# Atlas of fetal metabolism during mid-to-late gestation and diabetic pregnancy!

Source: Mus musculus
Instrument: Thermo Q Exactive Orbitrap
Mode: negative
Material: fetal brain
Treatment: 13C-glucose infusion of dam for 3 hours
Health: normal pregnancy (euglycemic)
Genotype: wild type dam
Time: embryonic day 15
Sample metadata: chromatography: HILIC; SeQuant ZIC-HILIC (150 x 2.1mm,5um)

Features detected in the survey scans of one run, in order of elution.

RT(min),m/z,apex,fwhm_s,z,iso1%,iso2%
1.50,788.5048,1.8e5,26,-,-,-
1.50,279.1620,1.7e5,24,-,-,-
1.50,255.1223,1.6e5,21,-,-,-
1.50,91.1757,1.4e5,39,-,-,-
1.50,485.2220,1.3e5,21,-,-,-
1.50,331.2625,1.3e5,18,-,-,-
1.50,547.4210,1.2e5,21,-,-,-
1.50,774.5408,1.2e5,27,-,-,-
1.50,400.3044,1.1e5,29,-,-,-
1.50,88.1721,1.1e5,18,-,-,-
1.50,299.2575,1.0e5,36,-,-,-
1.50,307.1931,9.5e4,21,-,-,-
1.50,283.1350,9.1e4,29,-,-,-
1.50,93.6183,7.7e4,24,-,-,-
1.50,182.8962,7.6e4,90,-,-,-
1.50,335.1845,7.5e4,27,-,-,-
1.50,564.3412,7.4e4,18,-,-,-
1.50,395.3871,7.3e4,27,-,-,-
1.50,84.9461,7.2e4,12,-,-,-
1.50,295.1223,6.7e4,18,-,-,-
1.50,297.2782,6.6e4,30,-,-,-
1.50,136.8210,6.6e4,15,-,-,-
1.50,714.5038,5.6e4,36,-,-,-
1.50,395.2451,5.4e4,18,-,-,-
1.50,121.5716,5.2e4,12,-,-,-
1.50,776.5452,4.6e4,33,-,-,-
1.50,90.9504,4.5e4,18,-,-,-
1.50,91.0631,3.9e4,12,-,-,-
1.54,485.5603,2.4e5,18,-,-,-
1.54,293.1776,2.3e5,27,-,-,-
1.54,298.2369,2.3e5,24,-,-,-
1.54,310.3102,2.2e5,32,-,-,-
1.54,738.4863,2.2e5,26,1,44,-
1.54,280.2372,2.0e5,29,-,-,-
1.54,311.2939,1.5e5,30,-,-,-
1.54,280.3018,1.4e5,15,-,-,-
1.54,483.2723,1.4e5,18,-,-,-
1.54,305.2468,1.3e5,21,-,-,-
1.54,91.2422,1.3e5,15,-,-,-
1.54,485.3483,1.2e5,21,-,-,-
1.54,248.0787,1.2e5,21,-,-,-
1.54,555.2692,1.1e5,18,-,-,-
1.54,249.1842,1.1e5,21,-,-,-
1.54,313.0771,1.1e5,18,-,-,-
1.54,401.2885,1.0e5,32,-,-,-
1.54,716.5193,1.0e5,27,-,-,-
1.54,321.1721,9.7e4,21,-,-,-
1.54,838.5196,9.6e4,21,-,-,-
1.54,267.2317,9.4e4,15,-,-,-
1.54,267.0911,9.1e4,21,-,-,-
1.54,90.9517,9.1e4,24,-,-,-
1.54,182.9372,8.8e4,30,-,-,-
1.54,353.1986,8.6e4,18,-,-,-
1.54,239.2000,8.1e4,21,-,-,-
1.54,896.5953,8.1e4,32,-,-,-
1.54,485.2014,8.0e4,29,-,-,-
1.54,309.1719,7.8e4,21,-,-,-
1.54,70.8157,6.9e4,27,-,-,-
1.54,342.2463,6.8e4,21,-,-,-
1.54,547.6169,6.0e4,15,-,-,-
1.54,85.1702,5.8e4,27,-,-,-
1.54,371.2780,5.8e4,18,-,-,-
1.54,801.5698,4.9e4,27,-,-,-
1.59,340.2471,2.4e5,26,-,-,-
1.59,329.2675,2.4e5,24,-,-,-
1.59,271.2263,2.2e5,18,-,-,-
1.59,326.2679,2.0e5,21,-,-,-
1.59,336.3255,2.0e5,29,-,-,-
1.59,283.3137,2.0e5,27,-,-,-
1.59,255.2456,1.7e5,24,-,-,-
1.59,403.1869,1.4e5,18,-,-,-
1.59,269.1383,1.2e5,18,-,-,-
1.59,524.2957,1.1e5,21,-,-,-
1.59,227.1602,9.8e4,33,-,-,-
1.59,255.2578,8.4e4,21,-,-,-
1.59,88.0596,8.2e4,30,-,-,-
1.59,341.2681,8.1e4,18,-,-,-
1.59,464.3122,7.9e4,30,-,-,-
1.59,421.1532,7.5e4,26,-,-,-
1.59,241.1798,7.1e4,21,-,-,-
1.59,91.2871,7.0e4,35,-,-,-
1.59,341.1768,5.9e4,24,-,-,-
1.65,280.3271,2.3e5,21,-,-,-
1.65,294.2418,2.2e5,27,-,-,-
1.65,239.0582,1.5e5,39,-,-,-
1.65,265.1065,1.3e5,18,-,-,-
1.65,385.1638,1.3e5,24,-,-,-
1.65,412.1868,1.2e5,27,-,-,-
1.65,356.2786,1.1e5,18,-,-,-
1.65,341.2787,1.1e5,30,-,-,-
1.65,322.2370,1.1e5,24,-,-,-
1.65,211.1323,1.0e5,24,-,-,-
1.65,619.2850,1.0e5,18,-,-,-
1.65,250.0740,1.0e5,12,-,-,-
1.65,88.1725,9.7e4,24,-,-,-
1.65,227.1078,9.6e4,21,-,-,-
1.65,255.2015,9.1e4,12,-,-,-
1.65,267.1143,8.9e4,15,-,-,-
1.65,485.4229,7.8e4,21,-,-,-
1.65,301.2002,7.8e4,21,-,-,-
1.65,799.5604,6.7e4,27,-,-,-
1.65,291.1226,6.7e4,26,-,-,-
1.65,210.1482,5.7e4,18,-,-,-
1.65,70.3166,5.6e4,21,-,-,-
1.65,268.2629,5.2e4,24,-,-,-
1.70,308.2217,2.0e5,21,-,-,-
1.70,478.2906,1.9e5,24,-,-,-
1.70,198.1847,1.9e5,21,-,-,-
1.70,524.2749,1.8e5,27,-,-,-
1.70,155.1059,1.8e5,21,-,-,-
1.70,276.2318,1.8e5,21,-,-,-
1.70,436.2807,1.7e5,24,-,-,-
1.70,283.2085,1.5e5,32,-,-,-
1.70,604.3222,1.2e5,18,-,-,-
1.70,848.5953,1.2e5,45,1,52,-
1.70,401.1580,1.1e5,18,-,-,-
1.70,278.1948,1.1e5,21,-,-,-
1.70,253.1432,9.0e4,18,-,-,-
1.70,306.2055,9.0e4,18,-,-,-
1.70,599.3163,8.9e4,18,-,-,-
1.70,313.2366,8.4e4,15,-,-,-
1.70,213.1479,6.7e4,18,-,-,-
1.75,165.0390,2.1e5,21,-,-,-
1.75,326.2320,2.1e5,21,-,-,-
1.75,280.2010,2.0e5,24,-,-,-
1.75,500.2748,1.4e5,21,1,47,-
1.75,580.3224,1.4e5,18,-,-,-
1.75,343.1893,1.2e5,18,-,-,-
1.75,324.2165,6.5e4,15,-,-,-
1.75,227.1274,5.7e4,24,-,-,-
1.75,169.1216,5.6e4,24,-,-,-
1.75,462.2971,5.6e4,21,-,-,-
1.75,143.0874,4.3e4,12,-,-,-
1.75,156.1011,4.2e4,21,-,-,-
1.75,201.1479,4.0e4,24,-,-,-
1.80,148.9507,1.9e5,18,-,-,-
1.80,242.1747,1.8e5,15,-,-,-
1.80,554.3060,1.7e5,24,1,37,-
1.80,528.2909,1.6e5,18,-,-,-
1.80,409.2336,1.2e5,27,-,-,-
1.80,142.0980,1.2e5,12,-,-,-
1.80,185.1165,9.8e4,27,-,-,-
1.80,182.9538,8.0e4,12,-,-,-
1.80,257.1380,7.2e4,21,-,-,-
1.80,435.2492,5.1e4,18,-,-,-
1.80,540.3272,4.9e4,18,-,-,-
1.80,184.1325,4.8e4,15,-,-,-
1.84,170.1168,1.7e5,30,-,-,-
1.84,280.2198,1.2e5,12,-,-,-
1.84,285.2053,1.0e5,24,-,-,-
1.84,465.1417,1.0e5,18,-,-,-
1.89,280.3918,1.7e5,33,-,-,-
1.89,171.1009,1.7e5,21,-,-,-
1.89,187.1321,1.2e5,24,-,-,-
1.89,182.9874,1.0e5,48,-,-,-
1.89,345.2049,8.5e4,18,-,-,-
1.89,213.1116,5.9e4,24,-,-,-
1.94,183.1009,1.7e5,15,-,-,-
1.94,213.1592,1.6e5,9,-,-,-
1.94,271.1906,1.4e5,15,-,-,-
1.94,229.1542,1.2e5,9,-,-,-
1.94,222.0424,1.1e5,12,-,-,-
1.94,145.0852,1.1e5,12,-,-,-
1.94,218.0476,9.7e4,12,-,-,-
1.94,141.0902,8.4e4,18,-,-,-
1.94,241.1065,5.8e4,18,-,-,-
1.94,917.4738,5.8e4,21,-,-,-
1.94,185.0260,5.7e4,12,-,-,-
1.94,227.0910,5.5e4,22,-,-,-
1.94,175.0959,5.2e4,15,-,-,-
1.94,243.1220,5.1e4,18,-,-,-
1.99,200.1275,2.4e5,15,-,-,-
1.99,157.0852,2.2e5,12,-,-,-
1.99,173.1166,2.1e5,21,-,-,-
1.99,243.1586,1.9e5,12,-,-,-
1.99,238.1261,1.9e5,24,-,-,-
1.99,143.0695,1.5e5,36,-,-,-
1.99,189.1115,1.4e5,15,-,-,-
1.99,233.1014,1.4e5,12,-,-,-
1.99,173.0801,1.3e5,12,-,-,-
1.99,214.1431,1.3e5,9,-,-,-
1.99,241.1430,1.3e5,21,-,-,-
1.99,201.1115,1.3e5,18,-,-,-
1.99,169.0853,1.2e5,12,-,-,-
1.99,187.0958,1.2e5,30,-,-,-
1.99,127.0746,1.2e5,15,-,-,-
1.99,185.0802,9.5e4,21,-,-,-
1.99,205.1066,9.4e4,12,-,-,-
1.99,378.2394,8.8e4,9,-,-,-
1.99,226.1069,7.6e4,18,-,-,-
1.99,215.0908,7.5e4,22,-,-,-
1.99,184.0963,6.4e4,12,-,-,-
1.99,278.1053,6.4e4,16,-,-,-
1.99,155.0695,6.1e4,27,-,-,-
1.99,217.1066,5.7e4,12,-,-,-
1.99,216.1223,5.6e4,16,-,-,-
1.99,213.0757,5.0e4,33,-,-,-
1.99,170.0805,4.3e4,54,-,-,-
1.99,243.0858,3.1e4,47,-,-,-
2.04,185.1277,2.1e5,19,-,-,-
